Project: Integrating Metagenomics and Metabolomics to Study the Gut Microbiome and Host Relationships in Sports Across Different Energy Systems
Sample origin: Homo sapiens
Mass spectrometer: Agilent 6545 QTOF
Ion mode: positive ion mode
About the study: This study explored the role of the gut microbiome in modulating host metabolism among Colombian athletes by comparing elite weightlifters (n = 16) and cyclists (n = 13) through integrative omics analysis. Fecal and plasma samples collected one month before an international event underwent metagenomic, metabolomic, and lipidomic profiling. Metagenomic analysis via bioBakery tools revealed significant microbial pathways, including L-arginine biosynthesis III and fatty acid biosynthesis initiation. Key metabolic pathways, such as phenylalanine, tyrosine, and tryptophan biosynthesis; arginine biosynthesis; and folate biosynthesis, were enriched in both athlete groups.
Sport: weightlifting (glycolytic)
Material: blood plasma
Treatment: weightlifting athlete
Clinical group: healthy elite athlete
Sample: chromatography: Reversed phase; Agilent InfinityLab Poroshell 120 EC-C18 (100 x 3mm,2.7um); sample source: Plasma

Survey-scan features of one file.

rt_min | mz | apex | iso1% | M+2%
13.04 | 473.345 | 3.6e3 | 36 | -
13.04 | 163.112 | 2.3e3 | - | -
13.04 | 617.426 | 2.3e3 | - | -
13.04 | 451.363 | 2.0e3 | - | -
13.04 | 406.330 | 1.8e3 | - | -
13.04 | 903.488 | 1.3e3 | - | -
13.04 | 591.259 | 1.3e3 | - | -
13.04 | 445.331 | 1.2e3 | - | -
13.06 | 312.363 | 7.6e3 | 21 | -
13.06 | 228.269 | 1.5e3 | - | -
13.06 | 115.964 | 1.4e3 | - | -
13.06 | 909.511 | 1.3e3 | - | -
13.07 | 279.093 | 1.9e3 | - | -
13.07 | 920.452 | 1.4e3 | - | -
13.07 | 161.096 | 1.3e3 | - | -
13.07 | 122.054 | 1.3e3 | - | -
13.07 | 311.296 | 1.2e3 | - | -
13.09 | 381.206 | 1.9e3 | - | -
13.09 | 618.428 | 1.3e3 | - | -
13.09 | 780.619 | 1.3e3 | - | -
13.09 | 207.175 | 1.2e3 | - | -
13.09 | 481.352 | 1.2e3 | - | -
13.11 | 884.499 | 1.8e3 | - | -
13.11 | 620.495 | 1.4e3 | - | -
13.11 | 502.330 | 1.3e3 | - | -
13.11 | 123.117 | 1.2e3 | - | -
13.12 | 504.307 | 5.2e3 | - | -
13.12 | 473.362 | 3.6e3 | - | -
13.12 | 573.401 | 3.5e3 | 35 | -
13.12 | 223.169 | 3.1e3 | - | -
13.12 | 483.369 | 3.0e3 | - | -
13.12 | 464.313 | 2.6e3 | - | -
13.12 | 191.143 | 2.0e3 | - | -
13.12 | 249.185 | 2.0e3 | - | -
13.12 | 771.573 | 1.7e3 | - | -
13.12 | 464.345 | 1.4e3 | - | -
13.12 | 504.337 | 1.4e3 | - | -
13.12 | 883.499 | 1.3e3 | - | -
13.12 | 283.264 | 1.2e3 | - | -
13.12 | 221.154 | 1.2e3 | - | -
13.14 | 360.291 | 6.3e3 | 23 | -
13.14 | 279.232 | 6.2e3 | - | -
13.14 | 512.417 | 6.0e3 | 33 | -
13.14 | 339.346 | 3.3e3 | - | -
13.14 | 517.372 | 2.9e3 | - | -
13.14 | 538.244 | 2.9e3 | - | -
13.14 | 619.309 | 2.8e3 | 36 | -
13.14 | 654.422 | 2.6e3 | - | -
13.14 | 165.092 | 2.2e3 | - | -
13.14 | 505.351 | 2.1e3 | - | -
13.14 | 102.955 | 1.8e3 | - | -
13.14 | 455.379 | 1.5e3 | - | -
13.14 | 133.101 | 1.4e3 | - | -
13.14 | 908.507 | 1.4e3 | - | -
13.14 | 105.935 | 1.3e3 | - | -
13.16 | 904.480 | 4.0e3 | 61 | 49
13.16 | 529.376 | 3.6e3 | 35 | 89
13.16 | 619.492 | 3.1e3 | - | -
13.16 | 291.232 | 2.7e3 | - | -
13.16 | 880.479 | 2.6e3 | - | -
13.16 | 227.127 | 1.7e3 | - | -
13.16 | 889.529 | 1.6e3 | 71 | -
13.16 | 781.616 | 1.4e3 | - | -
13.16 | 95.086 | 1.3e3 | - | -
13.16 | 416.366 | 1.2e3 | - | -
13.16 | 465.357 | 1.1e3 | - | -
13.17 | 485.349 | 4.3e3 | 24 | -
13.17 | 247.206 | 2.5e3 | - | -
13.17 | 341.288 | 1.9e3 | - | -
13.17 | 271.155 | 1.7e3 | - | -
13.17 | 776.571 | 1.3e3 | - | -
13.17 | 885.502 | 1.3e3 | - | -
13.17 | 817.592 | 1.2e3 | - | -
13.19 | 556.444 | 5.5e3 | 41 | -
13.19 | 441.322 | 3.7e3 | - | -
13.19 | 397.295 | 2.9e3 | - | -
13.19 | 135.117 | 2.0e3 | - | -
13.19 | 771.599 | 1.7e3 | - | -
13.19 | 315.181 | 1.5e3 | - | -
13.19 | 773.622 | 1.2e3 | - | -
13.21 | 891.355 | 2.1e3 | - | -
13.21 | 414.322 | 1.9e3 | - | -
13.21 | 762.555 | 1.6e3 | - | -
13.21 | 937.634 | 1.6e3 | - | -
13.21 | 618.264 | 1.3e3 | - | -
13.21 | 691.275 | 1.3e3 | - | -
13.22 | 1085.692 | 7.2e3 | 83 | 51
13.22 | 550.830 | 6.8e3 | 84 | -
13.22 | 869.374 | 5.7e3 | 53 | -
13.22 | 580.292 | 5.4e3 | 50 | -
13.22 | 125.000 | 5.3e3 | - | -
13.22 | 812.513 | 5.1e3 | 112 | -
13.22 | 543.345 | 4.9e3 | 64 | -
13.22 | 535.356 | 4.5e3 | 81 | -
13.22 | 314.030 | 4.3e3 | - | -
13.22 | 619.295 | 4.1e3 | 45 | 25
13.22 | 797.039 | 3.9e3 | 119 | -
13.22 | 258.110 | 3.9e3 | - | -
13.22 | 1091.701 | 3.8e3 | 65 | -
13.22 | 808.034 | 3.5e3 | 97 | -
13.22 | 825.003 | 3.2e3 | 91 | -
13.22 | 1074.754 | 2.8e3 | - | -
13.22 | 608.323 | 2.7e3 | - | -
13.22 | 805.029 | 2.6e3 | - | -
13.22 | 642.454 | 2.1e3 | - | -
13.22 | 943.616 | 1.7e3 | 85 | -
13.22 | 316.026 | 1.6e3 | - | -
13.22 | 932.113 | 1.4e3 | - | -
13.22 | 680.217 | 1.3e3 | - | -
13.22 | 614.339 | 1.2e3 | - | -
13.24 | 623.291 | 6.6e3 | 56 | -
13.24 | 550.388 | 5.9e3 | 49 | -
13.24 | 566.339 | 3.8e3 | - | -
13.24 | 592.348 | 2.8e3 | 45 | -
13.24 | 1073.731 | 2.4e3 | - | -
13.24 | 814.566 | 1.8e3 | - | -
13.24 | 166.063 | 1.6e3 | - | -
13.24 | 568.336 | 1.6e3 | - | -
13.24 | 563.824 | 1.4e3 | - | -
13.24 | 726.222 | 1.3e3 | - | -
13.24 | 864.476 | 1.2e3 | - | -
13.26 | 487.280 | 6.5e3 | 27 | -
13.26 | 606.287 | 3.8e3 | - | -
13.26 | 681.431 | 2.0e3 | 93 | -
13.26 | 281.662 | 2.0e3 | - | -
13.26 | 926.135 | 1.7e3 | 78 | -
13.26 | 680.429 | 1.7e3 | - | -
13.26 | 941.611 | 1.6e3 | 91 | -
13.26 | 841.492 | 1.3e3 | - | -
13.27 | 600.470 | 4.8e3 | - | -
13.27 | 613.261 | 1.7e3 | - | -
13.29 | 769.558 | 2.5e3 | - | -
13.29 | 662.253 | 2.3e3 | - | -
13.29 | 177.113 | 1.8e3 | - | -
13.29 | 675.507 | 1.4e3 | - | -
13.31 | 644.495 | 5.5e3 | 29 | -
13.31 | 770.568 | 2.7e3 | - | -
13.31 | 93.956 | 2.2e3 | - | -
13.31 | 592.470 | 2.0e3 | - | -
13.31 | 790.613 | 1.5e3 | - | -
13.31 | 150.027 | 1.4e3 | - | -
13.31 | 149.046 | 1.3e3 | - | -
13.31 | 679.510 | 1.3e3 | - | -
13.32 | 810.654 | 2.5e3 | - | -
13.32 | 448.351 | 1.3e3 | - | -
13.32 | 865.528 | 1.2e3 | - | -
13.34 | 121.073 | 1.4e3 | - | -
13.34 | 472.326 | 1.4e3 | - | -
13.34 | 256.300 | 1.2e3 | - | -
13.36 | 281.052 | 2.0e3 | - | -
13.36 | 477.355 | 1.5e3 | - | -
13.36 | 165.055 | 1.3e3 | - | -
13.36 | 228.269 | 1.3e3 | - | -
13.37 | 688.522 | 3.3e3 | 55 | -
13.37 | 461.324 | 2.9e3 | - | -
13.37 | 486.379 | 2.9e3 | - | -
13.37 | 421.333 | 2.1e3 | - | -
13.37 | 114.092 | 1.8e3 | - | -
13.37 | 587.456 | 1.3e3 | - | -
13.39 | 285.243 | 3.2e3 | - | -
13.39 | 820.595 | 2.6e3 | 36 | -
13.39 | 103.955 | 1.3e3 | - | -
13.39 | 331.263 | 1.2e3 | - | -
13.41 | 282.280 | 3.9e3 | - | -
13.41 | 376.319 | 3.3e3 | - | -
13.41 | 223.170 | 1.6e3 | - | -
13.41 | 295.227 | 1.6e3 | - | -
13.41 | 249.185 | 1.4e3 | - | -
13.41 | 75.955 | 1.2e3 | - | -
13.42 | 529.352 | 2.8e3 | - | -
13.42 | 121.028 | 2.1e3 | - | -
13.42 | 508.340 | 1.5e3 | - | -
13.42 | 416.363 | 1.5e3 | - | -
13.42 | 338.377 | 1.3e3 | - | -
13.42 | 513.420 | 1.2e3 | - | -
13.44 | 583.326 | 3.3e3 | 39 | -
13.44 | 776.573 | 2.7e3 | 55 | -
13.44 | 263.237 | 1.4e3 | - | -
13.45 | 468.442 | 5.3e3 | - | -
13.47 | 163.076 | 1.9e3 | - | -
13.47 | 230.248 | 1.4e3 | - | -
13.49 | 219.174 | 3.1e3 | - | -
13.49 | 261.222 | 2.7e3 | - | -
13.49 | 177.127 | 1.9e3 | - | -
13.49 | 195.121 | 1.6e3 | - | -
13.49 | 736.522 | 1.5e3 | - | -
13.49 | 536.166 | 1.5e3 | - | -
13.49 | 886.528 | 1.4e3 | - | -
13.49 | 337.168 | 1.3e3 | - | -
13.49 | 874.465 | 1.2e3 | - | -
13.49 | 860.667 | 1.2e3 | - | -
13.50 | 503.334 | 6.3e3 | 53 | -
13.50 | 572.370 | 4.5e3 | 41 | -
13.50 | 481.353 | 3.6e3 | 31 | -
13.50 | 101.060 | 3.0e3 | - | -
13.50 | 105.070 | 2.4e3 | - | -
13.50 | 818.550 | 2.3e3 | - | -
13.50 | 239.150 | 1.8e3 | - | -
13.50 | 355.071 | 1.5e3 | - | -
13.50 | 429.318 | 1.5e3 | - | -
13.50 | 573.400 | 1.3e3 | - | -
13.52 | 95.086 | 3.5e3 | - | -
13.52 | 157.122 | 3.4e3 | - | -
13.52 | 149.096 | 2.3e3 | - | -
13.52 | 287.221 | 2.3e3 | - | -
13.52 | 245.175 | 2.0e3 | - | -
13.52 | 203.128 | 1.7e3 | - | -
13.52 | 281.052 | 1.7e3 | - | -
13.52 | 93.070 | 1.6e3 | - | -
13.54 | 688.521 | 4.1e3 | 37 | -
13.54 | 97.065 | 2.8e3 | - | -
13.54 | 770.570 | 2.4e3 | - | -
13.54 | 769.557 | 1.8e3 | - | -
13.54 | 279.093 | 1.6e3 | - | -
13.54 | 167.107 | 1.6e3 | - | -
13.54 | 131.086 | 1.5e3 | - | -
13.54 | 824.576 | 1.5e3 | - | -
13.54 | 468.420 | 1.2e3 | - | -
13.54 | 520.339 | 1.2e3 | - | -
13.54 | 785.703 | 1.2e3 | - | -
13.55 | 507.367 | 4.6e3 | - | -
13.55 | 282.279 | 3.8e3 | - | -
13.55 | 55.054 | 2.3e3 | - | -
13.55 | 416.366 | 2.1e3 | - | -
13.55 | 132.102 | 1.8e3 | - | -
13.55 | 468.343 | 1.7e3 | - | -
13.55 | 890.528 | 1.3e3 | - | -
13.57 | 505.350 | 7.8e3 | 38 | -
13.57 | 644.496 | 4.6e3 | 40 | -
13.57 | 228.232 | 4.5e3 | - | -
13.57 | 223.169 | 3.9e3 | - | -
13.57 | 450.319 | 3.1e3 | - | -
13.57 | 692.494 | 1.8e3 | - | -
13.57 | 788.558 | 1.7e3 | - | -
13.57 | 886.503 | 1.5e3 | - | -
13.57 | 163.148 | 1.5e3 | - | -
13.57 | 428.336 | 1.5e3 | - | -
13.57 | 585.373 | 1.3e3 | - | -
13.57 | 271.319 | 1.2e3 | - | -
13.59 | 648.468 | 2.3e3 | 45 | -
13.59 | 346.010 | 1.7e3 | - | -
13.59 | 99.967 | 1.5e3 | - | -
13.59 | 363.312 | 1.3e3 | - | -
13.59 | 122.054 | 1.2e3 | - | -
13.60 | 600.469 | 7.5e3 | 32 | -
13.60 | 199.170 | 6.0e3 | - | -
13.60 | 463.342 | 3.4e3 | - | -
13.60 | 466.362 | 2.1e3 | - | -
13.60 | 579.220 | 2.0e3 | - | -
13.62 | 552.403 | 3.0e3 | - | -
13.62 | 344.316 | 2.4e3 | - | -
13.62 | 274.181 | 1.6e3 | - | -
13.62 | 716.560 | 1.2e3 | - | -
13.62 | 825.561 | 1.2e3 | - | -
13.64 | 604.441 | 2.0e3 | - | -
13.64 | 221.153 | 1.7e3 | - | -
13.64 | 730.495 | 1.5e3 | - | -
13.64 | 820.601 | 1.4e3 | - | -
13.65 | 556.443 | 7.1e3 | 33 | -
13.65 | 810.558 | 2.8e3 | - | -
13.65 | 580.416 | 2.7e3 | 60 | -
13.65 | 386.382 | 2.0e3 | - | -
13.65 | 493.391 | 1.7e3 | - | -
13.65 | 71.086 | 1.3e3 | - | -
13.65 | 95.951 | 1.1e3 | - | -
13.65 | 751.545 | 1.1e3 | - | -
13.67 | 532.375 | 5.2e3 | - | -
13.67 | 574.265 | 2.3e3 | - | -
13.67 | 887.520 | 1.2e3 | - | -
13.69 | 512.415 | 8.4e3 | 27 | -
13.69 | 413.306 | 2.7e3 | - | -
13.69 | 149.037 | 1.2e3 | - | -
13.70 | 561.413 | 5.7e3 | - | -
13.70 | 530.357 | 1.7e3 | - | -
13.70 | 71.929 | 1.5e3 | - | -
13.70 | 718.583 | 1.5e3 | - | -
13.72 | 425.215 | 4.6e3 | - | -
13.72 | 558.403 | 3.7e3 | 66 | -
13.72 | 102.955 | 2.0e3 | - | -
13.72 | 361.222 | 1.8e3 | - | -
13.72 | 896.452 | 1.7e3 | - | -
13.72 | 560.415 | 1.6e3 | - | -
13.72 | 291.233 | 1.4e3 | - | -
13.72 | 672.491 | 1.3e3 | - | -
13.72 | 798.632 | 1.2e3 | - | -
13.72 | 516.389 | 1.2e3 | - | -
13.72 | 716.518 | 1.2e3 | - | -
13.74 | 468.390 | 7.8e3 | 34 | -
13.74 | 481.351 | 5.3e3 | - | -
13.74 | 399.325 | 4.3e3 | - | -
13.74 | 129.018 | 2.4e3 | - | -
13.74 | 921.456 | 1.8e3 | - | -
13.74 | 150.027 | 1.5e3 | - | -
13.74 | 165.055 | 1.5e3 | - | -
13.74 | 726.559 | 1.2e3 | - | -
13.75 | 376.319 | 6.9e3 | 30 | -
13.75 | 479.371 | 6.4e3 | 37 | 21
13.75 | 424.364 | 5.3e3 | 31 | -
13.75 | 319.299 | 4.7e3 | - | -
13.75 | 536.391 | 4.5e3 | 53 | -
13.75 | 339.272 | 2.5e3 | - | -
13.75 | 882.577 | 1.7e3 | - | -
13.75 | 380.316 | 1.7e3 | - | -
13.75 | 535.398 | 1.3e3 | - | -
13.77 | 407.337 | 4.6e3 | - | -
13.77 | 538.388 | 4.0e3 | 31 | -
13.77 | 568.458 | 3.9e3 | - | -
13.77 | 89.060 | 2.6e3 | - | -
13.77 | 628.465 | 1.5e3 | - | -
13.77 | 298.366 | 1.4e3 | - | -
13.77 | 825.568 | 1.3e3 | - | -
13.77 | 719.572 | 1.2e3 | - | -
13.78 | 363.311 | 8.2e3 | - | -
13.78 | 319.285 | 4.2e3 | - | -
13.78 | 297.242 | 3.0e3 | - | -
13.78 | 372.254 | 2.5e3 | - | -
13.78 | 445.331 | 2.2e3 | - | -
13.78 | 838.554 | 2.0e3 | - | -
13.78 | 904.520 | 1.9e3 | - | -
13.78 | 486.292 | 1.7e3 | - | -
13.78 | 380.338 | 1.7e3 | - | -
13.78 | 64.927 | 1.2e3 | - | -
13.78 | 151.096 | 1.2e3 | - | -
13.78 | 91.940 | 1.2e3 | - | -
13.80 | 386.234 | 4.9e3 | - | -
13.80 | 514.377 | 3.0e3 | 55 | -
13.80 | 577.409 | 2.6e3 | - | -
13.80 | 391.188 | 2.2e3 | - | -
13.80 | 421.332 | 1.9e3 | - | -
13.80 | 502.330 | 1.5e3 | - | -
13.80 | 718.594 | 1.4e3 | - | -
13.82 | 904.478 | 7.0e3 | - | -
13.82 | 406.330 | 2.5e3 | - | -
13.82 | 489.356 | 2.4e3 | - | -
13.82 | 105.034 | 1.9e3 | - | -
13.82 | 785.702 | 1.7e3 | - | -
13.82 | 473.362 | 1.6e3 | - | -
13.82 | 165.092 | 1.2e3 | - | -
13.83 | 906.489 | 3.1e3 | - | -
13.83 | 795.569 | 2.0e3 | - | -
13.83 | 82.938 | 1.9e3 | - | -
13.83 | 161.096 | 1.4e3 | - | -
13.83 | 503.376 | 1.4e3 | - | -
13.83 | 118.097 | 1.2e3 | - | -
13.85 | 263.237 | 3.0e3 | - | -
13.85 | 431.353 | 2.1e3 | - | -
13.85 | 725.556 | 1.6e3 | - | -
13.85 | 628.375 | 1.3e3 | - | -
13.85 | 702.537 | 1.2e3 | - | -
13.87 | 281.248 | 6.0e3 | - | -
13.87 | 492.365 | 2.5e3 | - | -
13.87 | 909.511 | 2.1e3 | - | -
13.87 | 485.382 | 2.1e3 | - | -
13.87 | 819.609 | 1.7e3 | - | -
13.87 | 459.308 | 1.6e3 | - | -
13.87 | 115.964 | 1.6e3 | - | -
13.87 | 707.542 | 1.3e3 | - | -
13.87 | 864.512 | 1.2e3 | - | -
13.88 | 507.272 | 5.7e3 | 42 | -
13.88 | 300.290 | 5.4e3 | - | -
13.88 | 523.246 | 5.2e3 | - | -
13.88 | 189.112 | 2.9e3 | - | -
13.88 | 794.526 | 2.3e3 | 53 | -
13.88 | 277.217 | 2.3e3 | - | -
13.88 | 118.967 | 1.9e3 | - | -
13.88 | 931.495 | 1.4e3 | - | -
13.88 | 922.463 | 1.4e3 | - | -
13.88 | 75.955 | 1.3e3 | - | -
13.88 | 207.175 | 1.3e3 | - | -
13.90 | 820.527 | 5.8e3 | - | -
13.90 | 133.101 | 4.5e3 | - | -
13.90 | 447.346 | 4.5e3 | 29 | -
13.90 | 467.373 | 3.4e3 | - | -
13.90 | 125.000 | 1.6e3 | - | -
13.90 | 823.539 | 1.4e3 | - | -
13.92 | 750.500 | 3.0e3 | 38 | -
13.92 | 485.322 | 2.9e3 | - | -
13.92 | 483.369 | 2.4e3 | - | -
13.92 | 717.590 | 2.0e3 | - | -
13.92 | 816.640 | 2.0e3 | - | -
13.92 | 719.535 | 1.2e3 | - | -
13.93 | 531.366 | 3.4e3 | - | -
13.93 | 521.420 | 1.8e3 | - | -
13.93 | 461.326 | 1.7e3 | - | -
13.93 | 158.154 | 1.5e3 | - | -
13.93 | 449.326 | 1.5e3 | - | -
13.93 | 410.347 | 1.4e3 | - | -
13.93 | 807.639 | 1.2e3 | - | -
13.93 | 636.465 | 1.1e3 | - | -
13.95 | 536.407 | 5.9e3 | 46 | -
13.95 | 273.185 | 2.1e3 | - | -
13.95 | 798.627 | 1.9e3 | - | -
13.95 | 771.573 | 1.6e3 | - | -
13.95 | 814.573 | 1.5e3 | - | -
13.95 | 717.556 | 1.5e3 | - | -
13.95 | 865.526 | 1.5e3 | - | -
13.95 | 890.523 | 1.4e3 | - | -
13.95 | 349.295 | 1.3e3 | - | -
13.95 | 122.054 | 1.3e3 | - | -
13.95 | 249.185 | 1.2e3 | - | -
